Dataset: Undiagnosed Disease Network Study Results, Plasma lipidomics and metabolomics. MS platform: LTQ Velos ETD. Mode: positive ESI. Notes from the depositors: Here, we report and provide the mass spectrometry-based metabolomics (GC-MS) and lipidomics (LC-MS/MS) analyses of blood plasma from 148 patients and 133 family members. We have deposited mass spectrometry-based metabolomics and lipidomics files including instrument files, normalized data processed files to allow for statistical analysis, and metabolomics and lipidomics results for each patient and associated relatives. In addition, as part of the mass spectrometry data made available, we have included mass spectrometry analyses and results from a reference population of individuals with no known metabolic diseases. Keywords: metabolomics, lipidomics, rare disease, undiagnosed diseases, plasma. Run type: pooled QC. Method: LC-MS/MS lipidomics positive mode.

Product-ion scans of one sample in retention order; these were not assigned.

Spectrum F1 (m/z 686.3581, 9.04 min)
184.0850 [5] 227.1418 [2] 341.2664 [2] 343.1469 [4] 348.1721 [2] 382.4605 [3] 393.3700 [2] 408.3293 [2] 430.9953 [6] 459.4275 [6] 463.2724 [2] 480.3411 [3] 481.1772 [2] 483.5577 [3] 504.5805 [2] 546.3304 [8] 562.1689 [2] 569.2925 [2] 571.4846 [7] 599.4538 [3] 610.5036 [2] 623.4218 [4] 625.6262 [4] 627.4009 [8] 628.4846 [12] 640.7009 [2] 643.4813 [2] 648.2964 [7] 650.0536 [3] 651.2934 [9] 654.3438 [2] 667.2545 [2] 668.5284 [10] 669.4904 [100] 670.4275 [2] 674.4575 [2]

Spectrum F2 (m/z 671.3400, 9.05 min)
104.1072 [4] 146.0160 [3] 181.0262 [15] 183.0300 [4] 195.0411 [8] 209.0751 [3] 246.0956 [5] 263.1789 [3] 273.7551 [3] 273.9726 [3] 283.1093 [5] 283.2639 [7] 284.1085 [4] 284.2660 [9] 285.1132 [3] 313.1171 [10] 314.1224 [14] 315.1260 [9] 339.3558 [3] 369.1826 [29] 370.1864 [54] 371.1888 [37] 497.7680 [4] 544.8983 [3] 558.2101 [17] 559.2114 [48] 590.9357 [3] 601.4481 [3] 614.2701 [17] 615.2751 [100] 671.3311 [51]

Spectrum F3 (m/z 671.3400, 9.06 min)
267.0420 [1] 284.3166 [1] 328.1827 [1] 345.6974 [1] 369.2000 [2] 370.2265 [2] 371.2013 [3] 413.1451 [1] 484.0502 [2] 519.5997 [2] 526.4086 [1] 549.3943 [1] 558.2794 [3] 559.2428 [6] 577.4426 [1] 583.1880 [1] 584.9033 [1] 595.5325 [1] 611.3497 [2] 613.4182 [5] 614.3024 [22] 615.2322 [100] 616.1646 [2] 627.4430 [1] 635.4583 [2] 653.3762 [6] 654.4916 [5]

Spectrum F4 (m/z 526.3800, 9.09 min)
183.9608 [35] 184.9601 [14] 185.9981 [6] 506.5169 [6] 507.2757 [100] 508.2667 [94]

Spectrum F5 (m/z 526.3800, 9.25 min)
184.0291 [26] 185.0425 [10] 186.0372 [6] 506.3969 [4] 507.3742 [49] 508.3403 [100] 509.3277 [1]

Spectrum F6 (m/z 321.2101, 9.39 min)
85.1040 [4] 89.0846 [3] 95.0461 [9] 109.1007 [9] 126.9230 [4] 141.1034 [3] 142.1555 [3] 149.0077 [5] 151.1663 [10] 152.1175 [3] 165.0832 [6] 177.2224 [12] 179.2206 [4] 181.1566 [8] 190.9214 [8] 193.1100 [13] 195.2202 [19] 210.1996 [6] 215.0799 [6] 222.8036 [7] 232.0076 [6] 233.2437 [9] 243.2716 [7] 259.9081 [4] 261.2253 [15] 263.2163 [7] 264.2653 [3] 275.0636 [12] 277.2505 [5] 280.1910 [3] 285.1761 [9] 288.2814 [3] 289.3529 [6] 293.2196 [4] 303.3129 [100] 304.1741 [19]

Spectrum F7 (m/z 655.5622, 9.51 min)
91.0515 [11] 123.0416 [20] 133.0369 [11] 185.2318 [10] 211.0917 [16] 233.0759 [12] 299.1863 [47] 317.1983 [23] 325.2040 [46] 350.1967 [10] 351.2493 [15] 373.1654 [29] 375.1840 [29] 394.2157 [12] 395.1918 [13] 481.3530 [13] 503.7158 [15] 510.6727 [14] 605.7527 [11] 617.4040 [12] 637.4072 [14] 638.3070 [100]

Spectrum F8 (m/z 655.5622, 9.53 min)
211.1380 [1] 284.9261 [2] 299.0639 [3] 312.1944 [1] 325.3342 [2] 345.1274 [2] 359.2168 [2] 373.2295 [5] 375.1617 [3] 391.0102 [1] 464.9464 [1] 493.4541 [1] 514.1614 [1] 517.3796 [4] 525.3632 [1] 543.2957 [2] 563.3810 [1] 565.3907 [1] 567.3198 [4] 570.0651 [1] 579.1500 [2] 581.3068 [3] 595.2792 [3] 596.3726 [1] 597.4417 [6] 598.3633 [1] 599.1715 [8] 611.4519 [2] 614.3721 [2] 620.0046 [4] 623.3325 [1] 635.1547 [2] 638.1613 [100] 646.8380 [1]

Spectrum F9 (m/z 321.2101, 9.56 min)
94.9871 [6] 97.0394 [3] 111.1015 [4] 123.0307 [5] 131.1336 [4] 138.1263 [4] 138.9978 [9] 143.0241 [3] 150.9901 [10] 153.0936 [3] 161.1788 [4] 163.1581 [3] 173.0787 [4] 177.1000 [8] 183.0181 [10] 191.1893 [3] 193.2138 [3] 195.2003 [24] 202.9271 [4] 208.9322 [10] 221.2671 [10] 223.1616 [5] 224.0043 [4] 233.0745 [21] 235.2854 [5] 236.1706 [6] 261.1098 [6] 263.2710 [24] 265.1512 [3] 277.2122 [7] 286.1813 [6] 288.9530 [3] 293.2470 [5] 303.3016 [100] 304.2262 [7] 312.8058 [4]

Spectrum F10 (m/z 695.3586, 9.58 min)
175.0674 [8] 183.9988 [7] 269.1519 [7] 285.0971 [11] 327.1987 [11] 341.2142 [7] 365.1541 [9] 413.1537 [14] 415.1859 [7] 417.2865 [11] 437.1978 [7] 439.1740 [13] 457.1519 [65] 489.3937 [9] 491.1913 [8] 505.0783 [11] 554.3066 [15] 565.2032 [7] 577.4355 [7] 597.4380 [10] 606.5945 [11] 607.3865 [12] 619.4758 [8] 620.6310 [11] 621.3016 [17] 634.7271 [16] 635.5317 [31] 637.3753 [74] 649.6957 [13] 659.1895 [23] 661.4377 [8] 665.3257 [10] 676.7015 [16] 677.3610 [100] 678.4237 [23] 686.7463 [7]

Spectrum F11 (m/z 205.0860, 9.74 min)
91.1190 [9] 100.0085 [9] 116.9542 [9] 131.1254 [13] 144.9173 [10] 153.8623 [14] 156.0047 [12] 161.9590 [10] 163.1121 [13] 163.1254 [13] 187.1118 [11] 200.1634 [10] 205.0879 [100]

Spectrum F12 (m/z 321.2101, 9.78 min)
89.0946 [5] 95.0894 [5] 110.0235 [4] 123.0091 [12] 132.9072 [6] 161.0628 [7] 165.8615 [8] 173.0951 [5] 175.0884 [9] 183.1066 [7] 191.0255 [16] 193.0598 [6] 195.1043 [15] 196.2082 [8] 209.0360 [13] 210.9389 [4] 215.1872 [12] 222.1183 [6] 223.1388 [12] 227.1536 [5] 228.1065 [10] 233.2075 [36] 234.2336 [5] 246.1945 [6] 247.1691 [5] 251.2851 [6] 258.0448 [15] 260.9614 [24] 263.1092 [10] 264.2805 [5] 279.2823 [10] 285.1955 [18] 293.3468 [5] 303.2447 [100] 304.2161 [19] 313.1611 [7]

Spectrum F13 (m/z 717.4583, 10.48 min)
132.9908 [3] 135.0802 [15] 149.0961 [6] 158.1964 [3] 163.1486 [5] 169.9989 [4] 171.9627 [3] 184.0735 [39] 191.1431 [100] 198.9748 [3] 264.9689 [3] 327.0562 [3] 377.8139 [3] 459.7141 [3] 465.9577 [3] 525.9448 [4] 633.1304 [3]

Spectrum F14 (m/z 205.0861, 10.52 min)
114.0738 [7] 160.9509 [10] 163.1124 [12] 187.1126 [9] 205.0877 [100]

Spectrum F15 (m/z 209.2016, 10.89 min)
97.0630 [2] 100.1183 [14] 121.0552 [5] 123.1022 [3] 133.1583 [7] 135.1731 [2] 139.0235 [18] 148.9853 [87] 149.8333 [3] 151.1161 [4] 153.1106 [5] 166.2116 [13] 167.1207 [38] 181.0460 [15] 191.0428 [100] 192.1422 [10] 206.1669 [2]

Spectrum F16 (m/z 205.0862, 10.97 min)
104.0705 [11] 129.9665 [8] 132.0191 [8] 135.1175 [10] 159.1170 [20] 163.1116 [11] 177.0912 [11] 205.0879 [100]

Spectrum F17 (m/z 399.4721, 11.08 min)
129.0398 [2] 195.1031 [1] 199.0643 [17] 212.9219 [1] 233.1886 [1] 239.0070 [1] 253.1222 [1] 255.0890 [6] 267.1287 [1] 269.0856 [2] 273.1784 [2] 287.2074 [3] 296.3154 [7] 298.1478 [1] 299.1205 [79] 300.2011 [3] 301.0791 [1] 311.3542 [13] 318.9636 [2] 321.1654 [1] 325.2053 [2] 339.0899 [4] 341.2593 [6] 343.3045 [1] 353.2342 [5] 357.3277 [2] 358.4055 [100] 359.2146 [1] 363.2719 [2] 367.2296 [1] 371.2587 [2] 376.3881 [7] 381.1820 [15] 382.3091 [6]

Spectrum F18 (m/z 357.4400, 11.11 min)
96.9797 [9] 99.1187 [9] 99.9389 [10] 111.1030 [10] 124.0960 [12] 137.0115 [19] 154.1993 [15] 181.0350 [15] 182.1489 [21] 197.1711 [53] 208.9612 [89] 213.0768 [26] 220.0898 [11] 223.1606 [13] 225.1803 [21] 243.0761 [17] 247.1896 [9] 251.1774 [11] 270.1138 [31] 276.3195 [9] 279.2343 [24] 283.0985 [100] 284.9919 [13] 286.1278 [19] 287.1343 [14] 296.3207 [67] 298.2780 [12] 299.2753 [21] 300.1662 [15] 313.2912 [12] 315.1104 [23] 321.2753 [33] 325.2361 [36] 327.0686 [16] 339.0104 [41] 340.3500 [41]

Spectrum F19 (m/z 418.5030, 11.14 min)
98.9755 [4] 146.9916 [2] 155.0191 [2] 271.7363 [2] 326.0125 [2] 357.4402 [9] 376.4564 [100] 377.4594 [69] 382.4145 [2] 402.1431 [2] 414.3397 [2]

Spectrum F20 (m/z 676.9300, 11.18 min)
356.4325 [3] 357.4393 [100] 375.4495 [20] 376.4560 [20]

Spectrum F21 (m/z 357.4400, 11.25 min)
209.0786 [1] 357.4393 [100]

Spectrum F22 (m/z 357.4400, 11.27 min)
109.0713 [6] 122.1199 [5] 123.0670 [6] 126.9922 [15] 137.0248 [37] 139.0158 [23] 140.0097 [9] 159.1832 [5] 165.1774 [18] 181.1267 [7] 185.1281 [6] 196.2253 [10] 197.1190 [9] 208.9952 [38] 211.1763 [7] 213.2019 [9] 223.2144 [8] 231.2387 [12] 247.3031 [7] 251.1593 [15] 265.2151 [28] 269.1593 [39] 270.1102 [22] 271.9685 [6] 283.1886 [44] 295.2438 [14] 297.2097 [25] 298.3359 [12] 299.2603 [20] 303.2489 [7] 311.2288 [13] 313.0504 [21] 325.3340 [14] 339.2701 [100] 340.3559 [28] 341.1691 [6]

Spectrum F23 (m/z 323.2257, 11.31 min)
95.0470 [6] 97.1301 [21] 115.0831 [3] 125.0990 [5] 150.9166 [5] 155.1241 [8] 158.9053 [4] 160.8888 [5] 168.0794 [17] 169.2156 [6] 179.1640 [10] 195.1961 [4] 201.0698 [9] 203.1497 [7] 209.2054 [12] 223.1229 [11] 224.2533 [6] 225.1169 [19] 235.0634 [16] 236.1162 [8] 241.1984 [6] 245.2244 [3] 247.3128 [5] 259.1926 [6] 263.0491 [33] 265.2124 [13] 266.8045 [6] 277.1808 [7] 279.1951 [8] 280.1792 [4] 286.1922 [6] 287.1780 [29] 291.2622 [15] 295.2159 [5] 305.1994 [100] 306.1743 [13]

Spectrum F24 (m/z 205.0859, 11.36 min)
92.9584 [7] 107.9216 [7] 120.1254 [8] 121.1021 [9] 191.1904 [8] 205.0879 [100]

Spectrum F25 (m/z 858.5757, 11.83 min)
239.0684 [18] 519.3434 [9] 520.2541 [9] 534.3646 [11] 602.4951 [23] 617.1756 [8] 647.3189 [9] 679.3665 [16] 695.6464 [8] 702.2840 [22] 712.0347 [19] 714.3650 [18] 716.4438 [14] 720.6282 [11] 727.8926 [17] 730.9421 [13] 755.4514 [13] 760.4861 [19] 768.1028 [10] 773.0056 [100] 773.6418 [37] 774.4072 [15] 775.4391 [14] 793.5956 [10] 795.4310 [11] 798.5186 [45] 799.5632 [40] 800.4657 [21] 802.4288 [68] 813.4485 [16] 814.2936 [39] 815.0707 [19] 822.4309 [15] 828.5247 [12] 840.3016 [79] 841.6423 [27]

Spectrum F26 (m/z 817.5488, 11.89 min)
219.1098 [10] 538.2713 [2] 575.2322 [5] 576.2028 [99] 630.0027 [2] 631.0519 [5] 632.2142 [100] 633.3703 [1] 687.0242 [1] 688.3296 [19] 735.2334 [1] 799.7429 [3] 800.5670 [15]

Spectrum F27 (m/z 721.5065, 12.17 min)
183.0287 [7] 184.0603 [42] 255.2760 [8] 279.1611 [7] 325.0266 [7] 395.0267 [8] 464.2993 [8] 506.2330 [11] 563.4119 [8] 575.2959 [10] 597.3115 [16] 600.5123 [10] 605.5085 [10] 606.6613 [14] 613.2026 [7] 634.5377 [7] 636.1450 [33] 637.2282 [36] 639.4692 [26] 640.5139 [8] 647.3034 [9] 658.3532 [17] 661.3071 [38] 662.3740 [14] 663.3599 [32] 675.2612 [8] 676.2324 [7] 677.1821 [9] 678.0436 [8] 683.2057 [7] 685.4031 [19] 700.8243 [9] 703.2106 [100] 704.2943 [17] 705.4002 [13] 713.7039 [13]

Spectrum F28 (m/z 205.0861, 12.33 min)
135.1166 [11] 144.9475 [9] 165.9991 [10] 178.9619 [13] 184.0738 [10] 189.1324 [9] 205.0872 [100]

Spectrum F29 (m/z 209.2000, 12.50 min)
103.0095 [3] 109.0782 [1] 112.9145 [3] 121.0629 [7] 123.0086 [2] 136.9958 [1] 138.9330 [15] 140.0963 [3] 140.9301 [1] 148.9809 [62] 151.0358 [3] 153.0737 [4] 159.1417 [2] 163.1163 [10] 167.0783 [21] 167.9332 [3] 173.0925 [7] 181.1239 [4] 182.1820 [23] 191.0369 [100] 192.1260 [4]

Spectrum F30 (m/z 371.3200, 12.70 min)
89.1177 [1] 101.1261 [2] 111.0444 [7] 128.9725 [43] 133.1238 [4] 146.9450 [32] 177.1169 [4] 239.0167 [1] 240.9892 [31] 259.1007 [100] 283.2697 [4] 287.2731 [1] 311.2347 [3] 313.1534 [3] 323.1332 [1] 327.2216 [2] 328.2888 [1] 329.3246 [1] 353.3075 [12] 354.3020 [2] 355.1513 [7]
